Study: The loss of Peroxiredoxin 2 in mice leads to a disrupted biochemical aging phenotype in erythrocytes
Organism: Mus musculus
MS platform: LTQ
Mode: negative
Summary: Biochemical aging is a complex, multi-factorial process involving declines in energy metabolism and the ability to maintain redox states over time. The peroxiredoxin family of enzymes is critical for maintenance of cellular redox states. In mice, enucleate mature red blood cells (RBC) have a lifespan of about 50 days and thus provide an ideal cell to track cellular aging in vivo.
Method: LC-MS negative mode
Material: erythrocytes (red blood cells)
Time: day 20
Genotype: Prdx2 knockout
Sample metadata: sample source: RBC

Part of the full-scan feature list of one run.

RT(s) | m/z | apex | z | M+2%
41 | 503.8 | 2.3e4 | - | -
41 | 640.8 | 2.3e4 | - | -
41 | 555.6 | 2.3e4 | - | -
41 | 621.7 | 2.3e4 | - | -
41 | 524.0 | 2.3e4 | - | -
41 | 485.6 | 2.3e4 | - | -
41 | 562.7 | 2.2e4 | 1 | -
41 | 564.7 | 2.1e4 | - | -
41 | 288.8 | 2.1e4 | - | -
41 | 620.7 | 2.1e4 | - | -
41 | 510.7 | 2.0e4 | - | -
41 | 436.5 | 2.0e4 | - | -
41 | 675.5 | 2.0e4 | - | -
41 | 653.4 | 2.0e4 | - | -
41 | 312.1 | 2.0e4 | - | -
41 | 619.6 | 2.0e4 | - | -
41 | 674.5 | 2.0e4 | - | -
41 | 566.0 | 1.9e4 | - | -
41 | 417.7 | 1.9e4 | - | -
41 | 543.8 | 1.9e4 | - | -
41 | 651.3 | 1.9e4 | - | -
41 | 595.9 | 1.8e4 | - | -
41 | 272.9 | 1.8e4 | - | -
41 | 795.7 | 1.8e4 | - | -
41 | 771.7 | 1.7e4 | - | -
41 | 554.7 | 1.7e4 | - | -
41 | 459.6 | 1.7e4 | - | -
41 | 199.1 | 1.6e4 | - | -
41 | 343.9 | 1.6e4 | - | -
41 | 724.2 | 1.6e4 | - | -
42 | 135.0 | 1.2e5 | 1 | -
42 | 491.6 | 4.1e4 | 1 | -
42 | 179.0 | 3.5e4 | - | -
42 | 106.4 | 3.2e4 | - | -
42 | 659.9 | 3.1e4 | - | -
42 | 709.3 | 2.8e4 | 1 | -
42 | 597.0 | 2.7e4 | - | -
42 | 692.9 | 2.7e4 | - | -
42 | 649.9 | 2.3e4 | - | -
42 | 631.2 | 2.2e4 | - | -
42 | 742.6 | 2.2e4 | - | -
42 | 694.2 | 2.1e4 | 1 | -
42 | 785.1 | 2.1e4 | - | -
42 | 566.9 | 2.1e4 | - | -
42 | 529.8 | 2.0e4 | - | -
42 | 691.1 | 2.0e4 | - | -
42 | 636.3 | 2.0e4 | - | -
42 | 571.0 | 1.9e4 | - | -
42 | 540.1 | 1.9e4 | 1 | -
42 | 256.8 | 1.9e4 | - | -
42 | 518.6 | 1.8e4 | - | -
42 | 542.5 | 1.7e4 | - | -
42 | 809.5 | 1.6e4 | - | -
42 | 189.1 | 1.6e4 | - | -
42 | 375.8 | 1.6e4 | - | -
42 | 366.0 | 1.6e4 | - | -
42 | 151.0 | 2.4e5 | 1 | -
42 | 276.1 | 7.4e4 | 1 | -
42 | 307.9 | 4.4e4 | 1 | -
42 | 369.8 | 3.4e4 | 1 | -
42 | 229.9 | 3.3e4 | - | -
42 | 252.0 | 3.3e4 | - | -
42 | 700.5 | 2.8e4 | 1 | -
42 | 621.3 | 2.8e4 | - | -
42 | 556.1 | 2.8e4 | - | -
42 | 754.0 | 2.7e4 | 1 | -
42 | 559.6 | 2.6e4 | - | -
42 | 429.7 | 2.6e4 | - | -
42 | 599.6 | 2.5e4 | - | -
42 | 765.2 | 2.5e4 | - | -
42 | 824.7 | 2.4e4 | - | -
42 | 394.0 | 2.4e4 | - | -
42 | 741.6 | 2.4e4 | - | -
42 | 831.0 | 2.4e4 | - | -
42 | 105.1 | 2.3e4 | - | -
42 | 733.3 | 2.3e4 | - | -
42 | 677.4 | 2.2e4 | - | -
42 | 762.0 | 2.1e4 | - | -
42 | 692.4 | 2.1e4 | - | -
42 | 478.7 | 2.0e4 | - | -
42 | 407.7 | 2.0e4 | - | -
42 | 568.1 | 2.0e4 | - | -
42 | 876.1 | 2.0e4 | - | -
42 | 167.2 | 2.0e4 | - | -
42 | 620.1 | 1.9e4 | - | -
42 | 681.6 | 1.9e4 | - | -
42 | 615.6 | 1.9e4 | - | -
42 | 590.9 | 1.9e4 | - | -
42 | 667.5 | 1.9e4 | - | -
42 | 592.2 | 1.9e4 | - | -
42 | 822.6 | 1.8e4 | - | -
42 | 904.9 | 1.8e4 | - | -
42 | 914.7 | 1.8e4 | - | -
42 | 897.5 | 1.7e4 | - | -
42 | 183.2 | 1.7e4 | - | -
42 | 814.9 | 1.7e4 | - | -
42 | 719.2 | 1.7e4 | - | -
42 | 373.9 | 1.7e4 | - | -
42 | 699.7 | 1.6e4 | - | -
42 | 781.2 | 1.6e4 | - | -
